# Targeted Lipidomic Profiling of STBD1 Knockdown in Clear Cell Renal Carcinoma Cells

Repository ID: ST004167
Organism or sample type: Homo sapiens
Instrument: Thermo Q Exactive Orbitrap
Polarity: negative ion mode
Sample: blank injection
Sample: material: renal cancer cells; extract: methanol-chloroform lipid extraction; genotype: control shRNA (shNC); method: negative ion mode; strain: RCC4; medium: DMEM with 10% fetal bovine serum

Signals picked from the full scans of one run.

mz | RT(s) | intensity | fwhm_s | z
708.8278 | 335 | 2.6e4 | 16 | -
432.8653 | 335 | 2.6e4 | 24 | -
203.0598 | 335 | 2.6e4 | 8 | -
469.9134 | 335 | 2.5e4 | 21 | -
458.8630 | 335 | 2.5e4 | 11 | -
322.9048 | 335 | 2.4e4 | 9 | -
786.8428 | 335 | 2.4e4 | 16 | -
395.9093 | 335 | 2.4e4 | 13 | -
351.2523 | 335 | 2.3e4 | 6 | -
460.8579 | 335 | 2.2e4 | 9 | -
500.8530 | 335 | 2.1e4 | 73 | -
255.8222 | 335 | 2.1e4 | 11 | -
285.9088 | 335 | 2.1e4 | 8 | -
257.2123 | 335 | 2.0e4 | 16 | -
487.3223 | 335 | 2.0e4 | 22 | -
269.1762 | 335 | 2.0e4 | 16 | -
444.1061 | 335 | 2.0e4 | 8 | -
631.8224 | 335 | 1.9e4 | 14 | -
424.9104 | 335 | 1.9e4 | 13 | -
421.2265 | 335 | 1.9e4 | 14 | -
254.9168 | 335 | 1.9e4 | 14 | -
298.8876 | 335 | 1.9e4 | 14 | -
566.8358 | 335 | 1.8e4 | 13 | -
359.8712 | 335 | 1.8e4 | 11 | -
400.9097 | 335 | 1.8e4 | 11 | -
556.8782 | 335 | 1.8e4 | 13 | -
560.8862 | 335 | 1.6e4 | 18 | -
584.8095 | 335 | 1.6e4 | 35 | -
207.1386 | 335 | 1.5e4 | 9 | -
202.9394 | 335 | 1.5e4 | 11 | -
524.8333 | 335 | 1.5e4 | 14 | -
269.1553 | 335 | 1.5e4 | 16 | -
318.8751 | 335 | 1.5e4 | 14 | -
562.8235 | 335 | 1.4e4 | 30 | -
260.9167 | 335 | 1.4e4 | 16 | -
602.8499 | 335 | 1.4e4 | 24 | -
456.8620 | 335 | 1.4e4 | 8 | -
325.9066 | 335 | 1.3e4 | 21 | -
1265.9822 | 335 | 1.3e4 | 78 | -
228.9025 | 335 | 1.2e4 | 19 | -
459.8844 | 335 | 1.2e4 | 26 | -
275.1501 | 335 | 1.1e4 | 11 | -
264.0304 | 335 | 1.0e4 | 54 | -
283.2644 | 337 | 1.1e5 | 9 | 1
306.9194 | 337 | 1.1e5 | 16 | -
464.8789 | 337 | 6.2e4 | 13 | -
656.8857 | 337 | 5.9e4 | 82 | -
238.9316 | 337 | 5.1e4 | 34 | -
398.8870 | 337 | 5.1e4 | 9 | -
504.8652 | 337 | 5.0e4 | 16 | -
440.8895 | 337 | 4.5e4 | 13 | -
365.8880 | 337 | 4.5e4 | 11 | -
368.8897 | 337 | 4.4e4 | 27 | -
724.8729 | 337 | 4.3e4 | 14 | -
718.8556 | 337 | 3.8e4 | 19 | -
200.8584 | 337 | 3.7e4 | 11 | -
308.9166 | 337 | 3.4e4 | 14 | -
530.8668 | 337 | 3.1e4 | 11 | -
511.8532 | 337 | 2.4e4 | 16 | -
429.8599 | 337 | 2.3e4 | 9 | -
492.8981 | 337 | 2.3e4 | 14 | -
1353.7719 | 337 | 2.2e4 | 8 | -
326.9036 | 337 | 2.1e4 | 11 | -
338.1976 | 337 | 2.1e4 | 13 | -
321.2800 | 337 | 2.1e4 | 10 | -
569.8482 | 337 | 2.1e4 | 14 | -
226.9661 | 337 | 2.0e4 | 9 | -
734.8313 | 337 | 2.0e4 | 14 | -
522.8369 | 337 | 2.0e4 | 11 | -
566.9025 | 337 | 1.9e4 | 21 | -
604.8728 | 337 | 1.9e4 | 14 | -
526.8764 | 337 | 1.8e4 | 13 | -
212.9106 | 337 | 1.8e4 | 16 | -
438.8744 | 337 | 1.8e4 | 19 | -
257.8192 | 337 | 1.8e4 | 11 | -
662.8261 | 337 | 1.8e4 | 19 | -
609.4009 | 337 | 1.7e4 | 24 | -
231.8710 | 337 | 1.7e4 | 29 | -
253.1809 | 337 | 1.7e4 | 17 | -
534.8614 | 337 | 1.7e4 | 13 | -
776.8143 | 337 | 1.7e4 | 62 | -
275.8795 | 337 | 1.6e4 | 19 | -
232.9146 | 337 | 1.6e4 | 11 | -
241.9461 | 337 | 1.6e4 | 13 | -
574.8501 | 337 | 1.6e4 | 29 | -
312.2055 | 337 | 1.5e4 | 37 | -
225.9597 | 337 | 1.4e4 | 13 | -
297.9012 | 337 | 1.4e4 | 18 | -
209.0819 | 337 | 1.3e4 | 24 | -
219.0871 | 337 | 1.3e4 | 22 | -
205.9880 | 337 | 1.3e4 | 24 | -
542.1640 | 337 | 1.3e4 | 8 | -
736.8290 | 337 | 1.3e4 | 30 | -
233.9305 | 337 | 1.3e4 | 18 | -
531.8843 | 337 | 1.3e4 | 14 | -
380.8730 | 337 | 1.2e4 | 27 | -
221.0244 | 337 | 1.2e4 | 26 | -
250.9813 | 337 | 1.2e4 | 35 | -
642.8377 | 337 | 1.2e4 | 44 | -
362.8754 | 337 | 1.1e4 | 27 | -
359.2080 | 337 | 1.1e4 | 22 | -
381.2803 | 338 | 3.9e4 | 13 | -
646.8568 | 338 | 3.6e4 | 17 | -
444.8916 | 338 | 2.8e4 | 14 | -
466.8743 | 338 | 2.5e4 | 13 | -
575.8639 | 338 | 2.3e4 | 13 | -
841.5032 | 338 | 2.2e4 | 14 | 1
580.8663 | 338 | 2.1e4 | 18 | -
332.9224 | 338 | 1.9e4 | 13 | -
258.9008 | 338 | 1.6e4 | 16 | -
648.8539 | 338 | 1.4e4 | 37 | -
570.8383 | 338 | 1.3e4 | 18 | -
463.8968 | 338 | 1.2e4 | 26 | -
624.8658 | 338 | 1.1e4 | 30 | -
666.8421 | 340 | 2.1e4 | 16 | -
508.4372 | 340 | 1.2e4 | 6 | -
494.8360 | 340 | 1.0e4 | 21 | -
867.5180 | 341 | 6.0e4 | 22 | 1
409.2055 | 341 | 3.3e4 | 6 | -
640.8401 | 341 | 2.8e4 | 128 | -
658.8122 | 341 | 1.2e4 | 33 | -
474.3096 | 343 | 1.1e4 | 51 | -
730.8151 | 346 | 1.1e4 | 58 | -
913.5845 | 348 | 4.2e4 | 8 | 1
961.6051 | 349 | 9.3e4 | 10 | 1
978.5946 | 349 | 2.6e4 | 8 | 1
505.3331 | 351 | 8.0e4 | 6 | 1
619.3102 | 351 | 3.5e4 | 6 | 1
1465.9700 | 351 | 1.4e4 | 54 | -
495.3043 | 351 | 1.3e4 | 10 | -
522.3234 | 351 | 1.2e4 | 6 | -
817.5036 | 353 | 2.8e4 | 22 | 1
226.9625 | 354 | 1.8e4 | 25 | -
248.9837 | 359 | 1.9e4 | 53 | -
805.5012 | 362 | 1.5e4 | 6 | -
854.8307 | 362 | 1.4e4 | 59 | -
843.5179 | 364 | 2.0e4 | 26 | -
485.3489 | 365 | 1.1e4 | 142 | -
564.3448 | 368 | 1.9e4 | 8 | -
672.8602 | 368 | 1.0e4 | 32 | -
459.3273 | 371 | 3.6e4 | 6 | 1
495.3039 | 371 | 2.0e4 | 8 | -
772.8004 | 371 | 1.5e4 | 47 | -
533.8355 | 371 | 1.1e4 | 11 | -
769.5028 | 373 | 2.2e4 | 31 | -
289.1296 | 373 | 1.1e4 | 81 | -
820.5715 | 374 | 2.8e4 | 10 | -
549.2206 | 374 | 1.5e4 | 6 | -
370.8868 | 376 | 1.1e4 | 109 | -
1370.7772 | 379 | 1.4e4 | 7 | -
846.5853 | 379 | 1.2e4 | 26 | -
798.8020 | 379 | 1.1e4 | 9 | -
1365.9732 | 380 | 1.1e4 | 28 | -
855.5027 | 382 | 1.8e4 | 7 | -
605.8888 | 383 | 1.4e4 | 127 | -
222.7915 | 383 | 1.1e4 | 18 | -
793.5033 | 385 | 9.9e4 | 22 | 1
264.0304 | 386 | 1.0e4 | 9 | -
869.5338 | 388 | 1.2e4 | 26 | -
881.5190 | 389 | 8.4e4 | 9 | 1
861.4905 | 389 | 1.8e4 | 19 | -
299.1866 | 389 | 1.0e4 | 54 | -
248.9867 | 391 | 2.5e4 | 82 | -
272.2314 | 391 | 1.4e4 | 31 | -
211.0614 | 391 | 1.3e4 | 29 | -
1490.7599 | 393 | 7.0e4 | 8 | 1
355.1585 | 393 | 1.7e4 | 89 | -
223.8395 | 393 | 1.1e4 | 39 | -
326.9037 | 393 | 1.0e4 | 18 | -
887.5062 | 394 | 7.0e4 | 21 | 1
719.4876 | 394 | 3.7e4 | 24 | 1
1558.7474 | 394 | 2.9e4 | 6 | -
877.4778 | 394 | 2.0e4 | 18 | -
402.8855 | 394 | 1.2e4 | 10 | -
270.2156 | 396 | 1.8e4 | 44 | -
945.4648 | 396 | 1.5e4 | 17 | -
1040.6370 | 396 | 1.5e4 | 6 | -
761.5459 | 398 | 1.7e4 | 8 | -
429.8599 | 398 | 1.1e4 | 59 | -
955.4932 | 399 | 3.2e4 | 24 | 1
340.9404 | 399 | 2.6e4 | 80 | -
401.9258 | 399 | 1.8e4 | 24 | -
756.5178 | 399 | 1.4e4 | 21 | -
527.8719 | 399 | 1.3e4 | 54 | -
213.0150 | 399 | 1.2e4 | 19 | -
332.9222 | 399 | 1.0e4 | 49 | -
1287.6796 | 401 | 7.3e4 | 6 | 1
1355.6686 | 401 | 3.2e4 | 6 | 1
678.4719 | 401 | 2.2e4 | 9 | 1
1091.4669 | 401 | 1.9e4 | 18 | -
869.6857 | 401 | 1.5e4 | 11 | -
466.8742 | 401 | 1.1e4 | 8 | -
219.8784 | 401 | 1.0e4 | 37 | -
409.3117 | 402 | 2.2e4 | 8 | -
1023.4805 | 402 | 2.1e4 | 21 | 1
457.3175 | 402 | 1.1e4 | 62 | -
447.9096 | 402 | 1.1e4 | 11 | -
652.4566 | 404 | 2.0e4 | 11 | -
795.5179 | 405 | 3.7e4 | 33 | 1
845.5337 | 405 | 1.6e4 | 25 | -
343.2492 | 405 | 1.1e4 | 33 | -
323.9095 | 405 | 1.1e4 | 56 | -
1066.6524 | 407 | 2.7e4 | 6 | -
264.0301 | 407 | 1.3e4 | 24 | -
459.8845 | 407 | 1.2e4 | 22 | -
1465.9702 | 407 | 1.1e4 | 10 | -
881.5192 | 410 | 8.1e4 | 8 | 1
745.5033 | 410 | 6.1e4 | 27 | 1
855.5096 | 410 | 3.2e4 | 8 | 1
296.8906 | 410 | 2.0e4 | 112 | -
923.4980 | 410 | 2.0e4 | 11 | -
709.5063 | 410 | 1.0e4 | 8 | -
564.4039 | 412 | 5.8e4 | 10 | -
787.5223 | 412 | 5.6e4 | 11 | 1
878.5854 | 412 | 4.1e4 | 6 | 1
659.5149 | 412 | 1.5e4 | 11 | -
594.8395 | 412 | 1.1e4 | 33 | -
822.5359 | 413 | 5.3e4 | 24 | 1
471.3330 | 413 | 1.4e4 | 88 | -
854.8301 | 413 | 1.2e4 | 9 | -
327.2543 | 413 | 1.1e4 | 27 | -
975.5222 | 415 | 2.9e4 | 6 | -
595.8592 | 415 | 1.1e4 | 21 | -
454.8501 | 415 | 1.1e4 | 18 | -
1424.7875 | 417 | 3.4e4 | 8 | 1
248.9836 | 417 | 2.0e4 | 22 | -
1265.9831 | 417 | 1.2e4 | 14 | -
208.0975 | 417 | 1.2e4 | 74 | -
331.1766 | 417 | 1.1e4 | 85 | -
447.9096 | 417 | 1.1e4 | 19 | -
239.1649 | 418 | 1.3e4 | 13 | -
807.5032 | 420 | 8.4e4 | 13 | 1
994.4490 | 420 | 1.6e4 | 9 | -
790.4856 | 421 | 5.0e4 | 14 | 1
858.4739 | 421 | 2.8e4 | 13 | 1
685.5293 | 421 | 2.7e4 | 9 | -
926.4615 | 421 | 2.2e4 | 9 | -
213.0149 | 421 | 1.3e4 | 18 | -
735.5217 | 421 | 1.3e4 | 11 | -
434.8621 | 421 | 1.1e4 | 19 | -
241.9461 | 421 | 1.1e4 | 14 | -
255.1240 | 421 | 1.0e4 | 22 | -
813.5379 | 423 | 9.8e4 | 9 | 1
640.4254 | 423 | 7.2e4 | 8 | -
881.5249 | 423 | 6.0e4 | 11 | -
904.6013 | 423 | 4.9e4 | 8 | 1
562.3665 | 423 | 4.6e4 | 6 | 1
411.2211 | 423 | 4.1e4 | 8 | -
949.5121 | 423 | 3.5e4 | 8 | -
1017.4996 | 423 | 1.9e4 | 9 | -
521.9138 | 423 | 1.6e4 | 61 | -
359.2078 | 423 | 1.5e4 | 55 | -
860.8479 | 423 | 1.3e4 | 29 | -
849.5485 | 423 | 1.3e4 | 11 | -
250.9813 | 423 | 1.1e4 | 19 | -
772.8023 | 423 | 1.1e4 | 29 | -
518.4143 | 424 | 9.8e4 | 8 | -
560.3685 | 424 | 6.5e4 | 8 | -
519.4200 | 424 | 5.6e4 | 8 | -
1221.7087 | 424 | 5.1e4 | 8 | 1
803.5090 | 424 | 2.1e4 | 8 | -
501.8621 | 424 | 1.6e4 | 35 | -
480.4425 | 424 | 1.3e4 | 6 | -
494.8363 | 424 | 1.2e4 | 17 | -
925.5065 | 426 | 4.3e4 | 10 | 1
772.5210 | 426 | 3.5e4 | 27 | -
901.5073 | 426 | 2.4e4 | 15 | -
213.0766 | 426 | 1.7e4 | 21 | -
848.5464 | 428 | 1.9e4 | 22 | -
832.5141 | 429 | 3.7e4 | 13 | -
255.1601 | 429 | 1.8e4 | 97 | -
267.8480 | 429 | 1.4e4 | 42 | -
289.8857 | 429 | 1.4e4 | 61 | -
668.8418 | 429 | 1.3e4 | 39 | -
214.7829 | 429 | 1.3e4 | 37 | -
265.9509 | 429 | 1.2e4 | 90 | -
885.4951 | 429 | 1.1e4 | 18 | -
839.5059 | 429 | 1.1e4 | 27 | -
918.5491 | 431 | 3.6e4 | 8 | -
492.8976 | 431 | 1.3e4 | 18 | -
488.8861 | 431 | 1.2e4 | 15 | -
210.0770 | 431 | 1.2e4 | 55 | -
443.3017 | 431 | 1.2e4 | 26 | -
1087.4961 | 433 | 8.7e4 | 6 | 1
941.4927 | 433 | 4.7e4 | 8 | 1
1155.4851 | 433 | 4.4e4 | 8 | 1
798.5324 | 433 | 4.2e4 | 15 | 1
1223.4695 | 433 | 3.6e4 | 6 | -
1077.4680 | 433 | 2.0e4 | 6 | -
506.8620 | 433 | 1.6e4 | 27 | -
364.8779 | 433 | 1.5e4 | 105 | -
202.9393 | 433 | 1.2e4 | 21 | -
773.5235 | 433 | 1.2e4 | 21 | -
624.8656 | 433 | 1.1e4 | 45 | -
202.1162 | 433 | 1.0e4 | 27 | -
771.5188 | 434 | 6.0e4 | 24 | -
797.5339 | 434 | 3.7e4 | 23 | -
816.5020 | 434 | 3.5e4 | 19 | 1
1009.4796 | 434 | 2.9e4 | 6 | -
693.4715 | 434 | 2.3e4 | 7 | -
884.4917 | 434 | 1.9e4 | 19 | -
732.4822 | 434 | 1.8e4 | 16 | -
279.8567 | 434 | 1.7e4 | 100 | -
281.2490 | 434 | 1.4e4 | 10 | -
219.8783 | 434 | 1.3e4 | 29 | -
502.8500 | 434 | 1.3e4 | 64 | -
501.8244 | 434 | 1.1e4 | 43 | -
672.8597 | 434 | 1.0e4 | 30 | -
706.5033 | 436 | 9.8e4 | 8 | -
784.5199 | 436 | 3.2e4 | 6 | -
977.5383 | 436 | 2.9e4 | 8 | -
759.5183 | 436 | 2.1e4 | 10 | -
874.5614 | 436 | 1.6e4 | 16 | -
952.4775 | 436 | 1.5e4 | 15 | -
317.8306 | 436 | 1.3e4 | 95 | -
297.2073 | 436 | 1.1e4 | 66 | -
457.3178 | 436 | 1.0e4 | 20 | -
458.8653 | 437 | 1.3e4 | 13 | -
721.5507 | 439 | 1.1e5 | 10 | 1
789.5374 | 439 | 2.1e4 | 8 | 1
760.4921 | 439 | 1.6e4 | 11 | -
438.8743 | 439 | 1.4e4 | 10 | -
574.8497 | 439 | 1.3e4 | 29 | -
1119.7138 | 441 | 5.1e4 | 6 | -
875.4186 | 441 | 3.9e4 | 8 | 1
719.4873 | 441 | 3.1e4 | 10 | -
205.8394 | 441 | 2.5e4 | 71 | -
301.1663 | 441 | 1.3e4 | 11 | -
630.8107 | 441 | 1.1e4 | 8 | -
927.5235 | 442 | 3.1e4 | 18 | -
542.2919 | 442 | 2.7e4 | 6 | -
248.9836 | 442 | 1.9e4 | 20 | -
995.5102 | 442 | 1.6e4 | 16 | -
570.8374 | 442 | 1.6e4 | 36 | -
726.5315 | 442 | 1.4e4 | 6 | -
772.7997 | 442 | 1.3e4 | 8 | -
264.0302 | 442 | 1.1e4 | 13 | -
434.8626 | 442 | 1.1e4 | 10 | -
634.8897 | 444 | 1.3e4 | 69 | -
660.4614 | 444 | 1.1e4 | 8 | -
248.9866 | 446 | 2.8e4 | 21 | -
769.5031 | 446 | 1.9e4 | 8 | -
200.8584 | 446 | 1.2e4 | 21 | -
732.5187 | 447 | 8.4e4 | 8 | 1
745.5040 | 449 | 4.6e4 | 16 | 1
802.5421 | 449 | 2.1e4 | 6 | -
673.5299 | 449 | 2.1e4 | 6 | -
835.5307 | 449 | 1.4e4 | 13 | -
589.9014 | 449 | 1.1e4 | 24 | -
821.5347 | 450 | 1.0e5 | 24 | -
1032.5243 | 450 | 9.2e4 | 8 | 1
951.5222 | 450 | 6.5e4 | 8 | 1
1219.5436 | 450 | 4.2e4 | 6 | -
886.5186 | 450 | 4.1e4 | 8 | -
747.5657 | 450 | 3.0e4 | 11 | 1
869.5273 | 450 | 2.8e4 | 13 | -
1020.5116 | 450 | 2.5e4 | 8 | -
1090.4820 | 450 | 2.5e4 | 6 | -
889.5188 | 450 | 2.5e4 | 8 | -
776.5379 | 450 | 2.1e4 | 23 | -
853.6744 | 450 | 2.0e4 | 8 | -
900.5758 | 450 | 1.5e4 | 13 | -
367.9069 | 450 | 1.4e4 | 84 | -
287.2229 | 450 | 1.4e4 | 14 | -
556.8787 | 450 | 1.2e4 | 28 | -
248.9546 | 450 | 1.1e4 | 24 | -
366.8749 | 450 | 1.0e4 | 71 | -
721.5033 | 452 | 5.8e4 | 8 | -
1100.5106 | 452 | 5.2e4 | 6 | -
1168.4994 | 452 | 4.1e4 | 8 | -
954.5078 | 452 | 3.8e4 | 8 | -
758.4981 | 452 | 3.5e4 | 19 | -
1022.4948 | 452 | 3.4e4 | 8 | -
895.5392 | 452 | 2.1e4 | 14 | -
795.5193 | 454 | 4.4e4 | 8 | 1
957.5068 | 454 | 1.8e4 | 11 | 1
400.9096 | 454 | 1.3e4 | 44 | -
216.7802 | 454 | 1.3e4 | 42 | -
212.9105 | 454 | 1.1e4 | 37 | -
314.2422 | 454 | 1.1e4 | 19 | -
712.8385 | 454 | 1.0e4 | 26 | -
686.4765 | 455 | 2.1e4 | 13 | -
1225.7405 | 455 | 2.0e4 | 6 | -
241.1081 | 455 | 1.6e4 | 11 | -
459.8845 | 455 | 1.2e4 | 21 | -
1189.7566 | 457 | 3.9e4 | 10 | 1
424.3799 | 457 | 1.7e4 | 6 | -
563.8331 | 457 | 1.3e4 | 15 | -
515.8964 | 457 | 1.1e4 | 19 | -
537.4788 | 458 | 5.1e4 | 8 | -
960.5200 | 458 | 3.1e4 | 11 | -
784.5141 | 458 | 2.8e4 | 18 | -
737.5183 | 458 | 2.0e4 | 11 | -
1028.5073 | 458 | 1.9e4 | 8 | -
951.4818 | 458 | 1.6e4 | 11 | -
289.1294 | 458 | 1.3e4 | 27 | -
270.2156 | 458 | 1.2e4 | 34 | -
588.4768 | 458 | 1.0e4 | 7 | -
847.5336 | 460 | 8.5e4 | 10 | 1
871.5344 | 460 | 7.9e4 | 8 | 1
